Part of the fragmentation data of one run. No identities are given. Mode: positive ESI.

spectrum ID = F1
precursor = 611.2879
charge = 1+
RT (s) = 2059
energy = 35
174.1103;0.03,
195.1162;0.15,
196.1030;0.06,
236.1250;0.05,
237.2503;0.04,
336.3350;0.02,
349.3354;0.02,
365.2978;0.06,
366.2650;0.13,
367.3256;0.03,
368.2720;0.07,
369.1689;0.13,
397.2465;0.44,
398.2538;0.99,
399.3521;0.16,
414.3842;0.02,
435.2525;0.03,
436.2427;0.06,
437.2050;0.14,
438.2634;0.03,
445.1440;0.03,
448.1688;0.46,
449.2339;1.00,
450.2294;0.19,
578.2568;0.36,
579.3509;0.08,
592.1876;0.03,
593.2681;0.08
END

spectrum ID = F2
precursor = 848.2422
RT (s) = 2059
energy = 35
595.3649;0.02,
708.7542;0.02,
727.0234;0.03,
729.9059;0.04,
758.4730;0.16,
759.6697;0.04,
771.8714;0.02,
803.6805;0.04,
804.7450;0.02,
808.1747;1.00,
808.7755;0.05,
809.4360;0.05,
811.3347;0.02,
814.1652;0.02,
815.1628;0.06,
825.9662;0.02,
829.2762;0.02,
831.8290;0.03
END

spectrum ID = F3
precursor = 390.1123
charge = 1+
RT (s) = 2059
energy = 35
187.0119;0.06,
208.0274;0.14,
218.1910;0.10,
256.1245;0.06,
262.2570;0.06,
283.0444;0.09,
296.1021;0.08,
297.2486;0.10,
298.0549;0.42,
300.8990;0.07,
307.9088;1.00,
322.0826;0.21,
342.3030;0.12,
343.4175;0.35,
347.1346;0.13,
348.1437;0.07,
348.8701;0.32,
352.0681;0.07,
354.4172;0.07,
361.9194;0.20,
366.7519;0.08,
368.1278;0.09,
371.1809;0.38,
372.1744;0.55,
374.1190;0.07,
375.2406;0.11,
381.0814;0.20,
382.1093;0.16
END

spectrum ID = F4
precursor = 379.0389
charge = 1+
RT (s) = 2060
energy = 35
309.9866;0.35,
311.0549;1.00
END

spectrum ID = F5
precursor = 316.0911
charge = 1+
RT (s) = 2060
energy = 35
116.0359;0.03,
261.0856;0.06,
262.2612;0.05,
273.0481;0.02,
279.2230;0.05,
280.3203;0.39,
298.3544;1.00,
300.3174;0.02
END

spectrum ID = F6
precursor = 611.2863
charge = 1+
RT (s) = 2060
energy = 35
195.0919;0.14,
196.1349;0.06,
236.1545;0.05,
237.2354;0.04,
337.2254;0.03,
365.2667;0.05,
366.2388;0.13,
367.3027;0.03,
368.2729;0.05,
369.1931;0.08,
370.2184;0.03,
397.2605;0.45,
398.2934;1.00,
399.3301;0.16,
436.3113;0.07,
437.1913;0.15,
438.2598;0.03,
448.1990;0.44,
449.2321;0.98,
450.2642;0.19,
578.2312;0.30,
579.2413;0.08,
592.4855;0.05,
593.2348;0.07
END

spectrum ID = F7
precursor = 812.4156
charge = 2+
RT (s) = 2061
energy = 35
308.1941;0.03,
666.1763;0.05,
667.0014;0.10,
680.1793;0.17,
681.0205;0.45,
682.0914;0.04,
722.8010;0.07,
723.6486;0.11,
728.1702;0.03,
729.0562;0.02,
737.1918;1.00,
738.0145;0.34,
789.1060;0.25,
790.1600;0.02,
794.2439;0.10,
795.1205;0.03,
802.7251;0.08,
995.5457;0.02,
996.4419;0.03,
1065.5536;0.02,
1066.5502;0.04,
1067.5184;0.04,
1164.5507;0.03,
1165.5525;0.08,
1166.5957;0.14,
1167.6078;0.05,
1222.5103;0.04,
1223.5979;0.05
END

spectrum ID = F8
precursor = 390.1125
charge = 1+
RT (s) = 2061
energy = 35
251.0586;0.05,
284.1546;0.06,
298.0570;0.10,
302.2173;0.06,
308.0599;1.00,
312.8521;0.07,
317.2791;0.11,
317.9167;0.10,
321.0703;0.07,
322.0425;0.26,
333.8697;0.06,
335.2155;0.08,
343.1691;0.22,
344.1808;0.34,
347.2192;0.25,
348.9185;0.28,
353.6954;0.22,
361.3705;0.06,
362.2831;0.11,
363.0159;0.07,
369.3827;0.04,
370.1216;0.07,
371.3325;0.35,
372.4152;0.59,
373.9333;0.06,
375.1237;0.11,
376.0966;0.07,
380.8972;0.18
END

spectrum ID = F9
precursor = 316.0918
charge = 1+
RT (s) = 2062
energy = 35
238.2588;0.03,
242.2842;0.11,
250.3062;0.07,
254.2193;0.02,
256.2875;0.02,
261.0965;0.05,
273.2923;0.04,
278.9779;0.02,
280.2678;0.36,
288.1793;0.02,
298.3236;1.00
END

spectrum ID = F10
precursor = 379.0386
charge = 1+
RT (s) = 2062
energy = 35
310.1153;0.37,
311.0337;1.00
END

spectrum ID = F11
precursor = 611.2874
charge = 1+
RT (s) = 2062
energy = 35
175.1985;0.02,
195.0902;0.13,
196.1698;0.06,
224.1723;0.02,
236.0937;0.06,
237.2151;0.05,
365.2957;0.05,
366.3076;0.12,
367.2385;0.03,
368.1703;0.06,
369.2086;0.09,
397.2344;0.42,
398.2476;0.98,
399.2408;0.16,
435.2506;0.03,
436.2913;0.08,
437.1698;0.15,
438.3294;0.02,
445.0134;0.02,
448.2344;0.40,
449.2402;1.00,
450.2360;0.19,
578.2625;0.31,
579.2661;0.09,
592.5098;0.04,
593.3019;0.08
END

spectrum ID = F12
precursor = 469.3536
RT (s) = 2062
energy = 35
241.0948;0.08,
246.9164;0.06,
272.8252;0.03,
274.9633;0.03,
283.2141;0.04,
290.9766;0.06,
338.8543;0.34,
352.9881;0.09,
355.1670;0.11,
356.3192;0.07,
378.8386;0.14,
380.1776;0.03,
396.1150;0.03,
396.9995;0.10,
411.2396;0.05,
423.1560;0.07,
424.2623;0.06,
425.0041;0.53,
426.0985;0.32,
426.8380;0.03,
428.0571;0.07,
432.6573;0.04,
451.0593;0.41,
452.3984;0.18,
453.0774;1.00,
453.9745;0.49,
454.9512;0.12,
465.3156;0.03
END

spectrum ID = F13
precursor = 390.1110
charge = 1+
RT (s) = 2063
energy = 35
245.9293;0.13,
257.9337;0.09,
260.2646;0.14,
269.2489;0.08,
282.0816;0.08,
291.1015;0.13,
297.1866;0.11,
298.0261;0.35,
308.0457;1.00,
317.6920;0.09,
322.0520;0.25,
325.9353;0.10,
330.3969;0.16,
341.2036;0.13,
343.1240;0.13,
344.0133;0.32,
345.3068;0.20,
346.1647;0.12,
349.0318;0.21,
362.0229;0.25,
367.7990;0.15,
371.1911;0.33,
372.3813;0.47,
373.9797;0.09,
375.2455;0.20,
378.1821;0.11,
381.3061;0.09,
386.8369;0.07
END

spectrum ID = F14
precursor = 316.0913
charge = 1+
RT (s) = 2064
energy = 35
123.0413;0.02,
260.9802;0.05,
262.2364;0.06,
272.1259;0.04,
274.9682;0.04,
280.3279;0.38,
288.1276;0.03,
298.2530;1.00
END

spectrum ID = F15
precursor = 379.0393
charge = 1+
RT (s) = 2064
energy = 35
309.9718;0.34,
310.9628;1.00
END

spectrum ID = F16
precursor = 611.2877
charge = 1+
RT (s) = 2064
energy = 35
175.2029;0.02,
195.1018;0.13,
196.1586;0.06,
224.2010;0.03,
236.1615;0.07,
237.1632;0.05,
337.1179;0.02,
349.2493;0.02,
365.2787;0.06,
366.2108;0.13,
367.2274;0.04,
368.1128;0.05,
369.1217;0.11,
397.2191;0.43,
398.2402;0.95,
399.2787;0.17,
435.2581;0.03,
436.4218;0.08,
437.1974;0.11,
438.2800;0.02,
448.1471;0.40,
449.1968;1.00,
450.1890;0.21,
578.2415;0.31,
579.2779;0.11,
592.4507;0.06,
593.1408;0.07,
594.7537;0.02
END

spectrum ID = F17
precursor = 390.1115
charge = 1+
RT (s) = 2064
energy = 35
153.1413;0.18,
165.1893;0.15,
192.8370;0.13,
220.8984;0.15,
274.3082;0.19,
278.0622;0.13,
282.1387;0.14,
297.9624;0.40,
308.0172;1.00,
321.9656;0.62,
324.7141;0.13,
331.2416;0.17,
334.9728;0.21,
341.8783;0.19,
343.3990;0.31,
344.3699;0.30,
346.0894;0.24,
348.0149;0.13,
348.9757;0.35,
350.9744;0.18,
353.0447;0.24,
358.2196;0.20,
361.9955;0.12,
371.9005;0.99,
374.9678;0.23,
376.0859;0.44,
381.1573;0.26,
386.3943;0.24
END

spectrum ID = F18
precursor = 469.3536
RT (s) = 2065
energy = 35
209.0901;0.06,
216.0818;0.04,
241.0791;0.09,
247.1279;0.05,
290.8893;0.04,
295.0362;0.04,
313.0536;0.03,
338.9210;0.28,
355.1021;0.07,
356.0723;0.03,
357.0438;0.03,
378.8205;0.10,
396.9810;0.16,
409.0627;0.03,
412.2424;0.03,
423.0424;0.09,
424.9406;0.30,
426.0357;0.25,
427.9889;0.05,
434.1349;0.03,
437.1949;0.02,
438.1263;0.03,
451.0947;0.08,
452.9377;1.00,
453.8703;0.43,
454.8707;0.08,
460.0654;0.03,
464.7830;0.03
END

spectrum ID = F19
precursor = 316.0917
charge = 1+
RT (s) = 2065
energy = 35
251.3109;0.02,
262.2830;0.04,
263.3073;0.03,
268.2737;0.03,
280.2822;0.68,
298.2815;1.00
END

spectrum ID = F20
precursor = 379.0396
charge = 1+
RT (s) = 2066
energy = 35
310.1339;0.40,
311.0207;1.00
END

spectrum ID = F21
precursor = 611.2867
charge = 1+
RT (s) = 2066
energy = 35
174.0723;0.03,
195.1103;0.12,
196.2257;0.06,
236.2580;0.07,
237.2076;0.04,
337.2068;0.02,
349.1943;0.02,
365.2244;0.06,
366.1639;0.12,
367.1729;0.03,
368.2003;0.06,
369.1594;0.12,
397.2271;0.44,
398.2178;0.99,
399.3080;0.18,
435.2059;0.03,
436.2213;0.06,
437.1759;0.15,
448.2643;0.49,
449.2051;1.00,
450.1802;0.21,
577.5558;0.04,
578.3232;0.30,
579.3190;0.09,
592.4689;0.06,
593.2129;0.08
END

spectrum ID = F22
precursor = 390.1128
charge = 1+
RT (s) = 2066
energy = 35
178.1470;0.06,
187.2036;0.06,
249.1608;0.06,
280.9894;0.08,
297.6907;0.14,
308.0125;1.00,
317.9400;0.07,
321.9055;0.20,
323.2173;0.08,
324.7479;0.09,
328.1130;0.07,
331.1320;0.16,
343.3312;0.12,
344.2810;0.08,
346.0491;0.21,
349.1010;0.18,
351.8857;0.12,
354.9379;0.09,
357.6836;0.06,
361.2256;0.11,
362.0421;0.15,
362.8830;0.06,
366.7794;0.39,
371.2585;0.26,
372.3101;0.77,
373.1503;0.18,
375.9935;0.16,
386.9400;0.11
END

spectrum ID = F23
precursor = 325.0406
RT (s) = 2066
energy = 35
212.1607;0.04,
268.1363;1.00,
269.1772;0.16,
279.0664;0.34,
280.9150;0.06,
282.0666;0.03,
306.9525;0.07,
309.0421;0.05
END

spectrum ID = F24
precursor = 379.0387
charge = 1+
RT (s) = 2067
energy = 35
309.9690;0.33,
310.9654;1.00
END

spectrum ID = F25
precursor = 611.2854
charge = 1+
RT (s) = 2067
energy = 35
174.1098;0.03,
195.0855;0.16,
196.1234;0.09,
236.2846;0.09,
237.2592;0.04,
337.3091;0.03,
365.3889;0.07,
366.2572;0.10,
367.2301;0.02,
368.3472;0.06,
369.2783;0.12,
370.2015;0.02,
397.2584;0.39,
398.2302;1.00,
399.2962;0.15,
436.2441;0.07,
437.2159;0.14,
438.2479;0.02,
448.2615;0.42,
449.2250;0.99,
450.2321;0.18,
561.2962;0.02,
577.6580;0.04,
578.2812;0.27,
579.2302;0.11,
592.2629;0.05,
593.0986;0.08
END

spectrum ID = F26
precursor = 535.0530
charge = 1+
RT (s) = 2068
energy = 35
441.9342;0.08,
442.9658;0.12,
486.9830;0.07,
487.9529;0.17,
501.0643;0.08,
502.0630;0.18,
502.9664;0.13,
504.0184;0.21,
516.1364;0.50,
517.0414;1.00,
518.0931;0.27,
518.9373;0.42
END

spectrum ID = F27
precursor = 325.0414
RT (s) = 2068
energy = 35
212.0811;0.03,
268.1619;1.00,
269.2017;0.12,
279.0890;0.14,
280.9934;0.05,
307.0555;0.03,
309.0599;0.03
END

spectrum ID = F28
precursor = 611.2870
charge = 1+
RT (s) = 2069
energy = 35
195.1201;0.13,
196.1911;0.06,
236.1905;0.06,
237.1688;0.04,
337.1609;0.02,
354.2054;0.02,
365.1797;0.07,
366.2094;0.13,
367.2511;0.05,
368.2090;0.05,
369.2215;0.10,
381.2012;0.02,
397.2497;0.42,
398.2346;1.00,
399.2776;0.16,
435.1987;0.02,
436.2511;0.07,
437.2013;0.14,
448.1823;0.43,
449.2048;1.00,
450.2136;0.14,
578.2189;0.32,
579.2563;0.07,
592.2630;0.04,
593.2132;0.09
END

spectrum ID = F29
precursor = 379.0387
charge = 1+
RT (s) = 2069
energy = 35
309.9581;0.34,
311.0380;1.00
END

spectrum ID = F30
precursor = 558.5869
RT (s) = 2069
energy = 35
462.3544;0.80,
463.0928;0.04,
465.7759;0.14,
471.7071;1.00,
503.1567;0.11,
503.7821;0.07,
509.4047;0.06,
526.5009;0.02,
537.3312;0.03,
538.2841;0.02,
543.2487;0.03,
545.9775;0.05,
546.9728;0.24
END

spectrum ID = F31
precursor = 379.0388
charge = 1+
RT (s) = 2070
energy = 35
309.9961;0.31,
310.9288;1.00
END

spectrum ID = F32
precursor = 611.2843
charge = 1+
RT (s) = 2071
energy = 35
174.1911;0.03,
192.1726;0.02,
195.1220;0.12,
196.0605;0.06,
224.2563;0.02,
236.1640;0.05,
237.1798;0.05,
365.1732;0.06,
366.2259;0.13,
367.3141;0.03,
368.2108;0.06,
369.2432;0.11,
370.3122;0.02,
397.2311;0.43,
398.2680;1.00,
399.3483;0.16,
435.2161;0.04,
436.1620;0.06,
437.1363;0.15,
438.1109;0.03,
448.1564;0.39,
449.1885;0.94,
450.2426;0.18,
578.2457;0.32,
579.2354;0.11,
592.2748;0.03,
593.2078;0.07
END

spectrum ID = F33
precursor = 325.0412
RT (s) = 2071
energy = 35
212.1526;0.03,
268.1585;1.00,
269.1404;0.09,
279.0888;0.17,
280.8923;0.04,
282.0628;0.02,
306.9631;0.03,
309.0673;0.04
END

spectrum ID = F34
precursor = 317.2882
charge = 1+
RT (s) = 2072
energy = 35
137.1203;0.02,
246.2463;0.03,
252.2679;0.02,
262.2842;0.02,
280.3491;0.32,
281.3314;0.58,
298.2411;0.52,
299.2672;1.00
END

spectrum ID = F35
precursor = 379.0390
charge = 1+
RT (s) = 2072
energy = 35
309.9300;0.33,
310.9249;1.00
END

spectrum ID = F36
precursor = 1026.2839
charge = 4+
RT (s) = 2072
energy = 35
853.2069;0.07,
882.3025;0.08,
904.2096;0.07,
932.2310;0.07,
938.3987;0.14,
939.1223;0.10,
964.0928;0.08,
964.7417;0.07,
968.7582;0.45,
982.0139;0.08,
987.8495;0.17,
988.6311;0.09,
990.4346;0.16,
991.2604;0.22,
992.2305;0.09,
992.8894;0.15,
997.0813;1.00,
1055.3765;0.06,
1061.5632;0.06,
1064.1248;0.10,
1064.9133;0.08,
1113.8857;0.13,
1146.0432;0.06,
1198.7693;0.15,
1199.4712;0.10,
1200.3484;0.06,
1353.4872;0.05,
1380.3824;0.06
END

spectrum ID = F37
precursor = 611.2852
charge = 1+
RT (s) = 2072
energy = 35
195.0896;0.13,
196.2398;0.06,
224.1958;0.02,
236.2004;0.05,
237.2298;0.04,
337.2393;0.03,
365.1075;0.06,
366.2071;0.14,
367.2202;0.04,
368.2092;0.07,
369.2535;0.09,
370.1912;0.02,
397.2115;0.46,
398.2577;0.95,
399.2885;0.16,
435.3769;0.04,
436.2536;0.08,
437.1603;0.12,
438.2753;0.03,
444.9952;0.03,
448.2126;0.44,
449.1750;1.00,
450.2196;0.19,
561.2709;0.02,
578.2891;0.34,
579.2998;0.11,
592.3749;0.04,
593.1794;0.07
END

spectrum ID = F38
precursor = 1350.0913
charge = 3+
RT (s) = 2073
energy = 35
488.9283;0.07,
651.9467;0.09,
765.2281;0.08,
1127.0762;0.02,
1132.8212;0.03,
1198.9835;0.04,
1403.2013;0.06,
1403.8502;0.02,
1476.6771;0.22,
1477.5093;0.03,
1550.1056;0.04,
1641.8615;0.27,
1642.4835;1.00,
1643.4526;0.04,
1698.7445;0.12,
1699.6956;0.02,
1780.2662;0.02
END

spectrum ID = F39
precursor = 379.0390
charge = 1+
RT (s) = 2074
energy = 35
310.1463;0.39,
310.9989;1.00
END

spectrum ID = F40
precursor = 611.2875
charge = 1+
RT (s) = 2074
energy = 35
192.1122;0.02,
195.0873;0.13,
196.1784;0.06,
236.1501;0.07,
237.2452;0.04,
349.2883;0.02,
365.2383;0.07,
366.2573;0.13,
367.2611;0.03,
368.2313;0.08,
369.1860;0.10,
397.2453;0.40,
398.2445;0.94,
399.2402;0.14,
435.1909;0.02,
436.1823;0.07,
437.1932;0.12,
438.2964;0.03,
448.2396;0.41,
449.2723;1.00,
450.2550;0.16,
561.1445;0.03,
578.2290;0.29,
579.2704;0.09,
592.4185;0.04,
593.2126;0.08
END

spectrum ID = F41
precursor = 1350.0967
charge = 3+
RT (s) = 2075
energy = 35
489.0588;0.04,
652.1158;0.09,
765.1628;0.08,
1064.4463;0.03,
1094.9093;0.03,
1132.9800;0.08,
1198.8794;0.05,
1243.2085;0.03,
1402.6713;0.03,
1403.5704;0.03,
1476.6288;0.28,
1594.0573;0.02,
1633.0292;0.02,
1641.6300;0.09,
1642.3595;1.00,
1643.4952;0.06,
1698.8031;0.11,
1699.4634;0.02,
1780.3280;0.04
END

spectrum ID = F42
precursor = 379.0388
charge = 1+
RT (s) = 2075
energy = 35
309.9767;0.33,
310.9700;1.00
END

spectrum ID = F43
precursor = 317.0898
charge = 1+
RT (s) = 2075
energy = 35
233.2513;0.02,
239.2531;0.03,
245.2518;0.03,
262.2820;0.03,
263.2387;0.05,
280.2682;0.62,
298.2306;1.00,
299.3355;0.20
END

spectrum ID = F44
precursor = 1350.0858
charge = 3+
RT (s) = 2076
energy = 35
488.9550;0.03,
652.0261;0.08,
765.0464;0.05,
1078.1534;0.03,
1095.1187;0.02,
1132.7512;0.07,
1403.0474;0.06,
1476.5205;0.12,
1477.1608;0.06,
1550.0177;0.02,
1642.2765;1.00,
1698.6412;0.08,
1699.4762;0.03,
1780.1613;0.03
END

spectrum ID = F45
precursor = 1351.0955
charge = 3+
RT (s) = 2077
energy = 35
488.9797;0.02,
652.0399;0.07,
652.9836;0.03,
765.1237;0.06,
766.1506;0.03,
1095.5017;0.05,
1133.0999;0.05,
1403.6722;0.05,
1476.3573;0.03,
1477.1466;0.13,
1550.7904;0.02,
1641.9908;0.08,
1642.9133;1.00,
1644.6488;0.02,
1699.1908;0.07,
1699.8401;0.03,
1780.9895;0.02
END

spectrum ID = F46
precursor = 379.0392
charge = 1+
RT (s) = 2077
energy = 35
309.9265;0.31,
310.9091;1.00
END

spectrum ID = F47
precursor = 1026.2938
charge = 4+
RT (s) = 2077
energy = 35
804.0055;0.17,
826.0031;0.10,
853.6960;0.13,
881.8550;0.15,
882.8464;0.10,
932.2780;0.19,
938.6122;0.27,
939.5195;0.09,
964.5625;0.12,
969.0287;0.54,
981.8271;0.08,
988.3862;0.22,
989.3005;0.12,
990.7825;0.35,
991.5112;0.21,
992.8115;0.40,
996.8831;0.38,
997.4961;1.00,
1055.6154;0.10,
1064.0885;0.08,
1064.8560;0.18,
1113.6558;0.08,
1114.4011;0.07,
1199.1903;0.28,
1238.0171;0.12,
1305.1664;0.12,
1353.5576;0.08,
1354.3470;0.12
END

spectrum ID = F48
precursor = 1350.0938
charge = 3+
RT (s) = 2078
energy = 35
488.9376;0.05,
651.9774;0.13,
765.0978;0.06,
765.7969;0.02,
1078.2544;0.02,
1095.2479;0.05,
1133.0168;0.04,
1198.9697;0.04,
1403.1859;0.10,
1476.5682;0.19,
1477.2659;0.05,
1593.7573;0.02,
1641.7936;0.26,
1642.4935;1.00,
1644.0776;0.03,
1698.9528;0.09,
1980.0505;0.02
END

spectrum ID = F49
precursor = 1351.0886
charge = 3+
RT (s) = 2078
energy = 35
489.0757;0.03,
651.9600;0.11,
653.0145;0.04,
765.1313;0.07,
766.0751;0.04,
1078.1274;0.02,
1095.6359;0.03,
1133.1688;0.05,
1199.3624;0.05,
1402.9247;0.02,
1403.6696;0.06,
1476.3141;0.05,
1477.0503;0.23,
1477.8220;0.06,
1642.2662;0.50,
1643.0328;1.00,
1699.0704;0.10,
1699.9667;0.04,
1781.2128;0.02
END

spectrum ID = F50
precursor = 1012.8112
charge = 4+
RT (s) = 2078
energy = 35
489.0235;0.02,
652.0836;0.09,
765.0522;0.13,
887.5139;0.02,
902.7754;0.04,
935.8630;0.05,
970.4863;0.03,
984.0626;0.03,
984.7020;0.23,
986.1613;0.03,
988.2399;0.02,
990.7819;0.09,
1033.7234;0.03,
1063.8536;0.02,
1078.0868;0.07,
1095.1984;1.00,
1096.8679;0.03,
1098.0383;0.02,
1113.8589;0.03,
1114.6194;0.02,
1132.7942;0.33,
1133.6069;0.02,
1170.2784;0.03,
1187.2115;0.18,
1198.9263;0.13,
1243.3773;0.02,
1353.4321;0.04
END

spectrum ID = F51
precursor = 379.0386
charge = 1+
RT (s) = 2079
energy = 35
309.9894;0.32,
311.0004;1.00
END

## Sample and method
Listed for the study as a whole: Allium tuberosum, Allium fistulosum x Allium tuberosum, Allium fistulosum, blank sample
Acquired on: LTQ-FT (Thermo Fisher Scientific)
This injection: cultivar: Nissatonegi; tissue: leaf; organism: Allium fistulosum
Project: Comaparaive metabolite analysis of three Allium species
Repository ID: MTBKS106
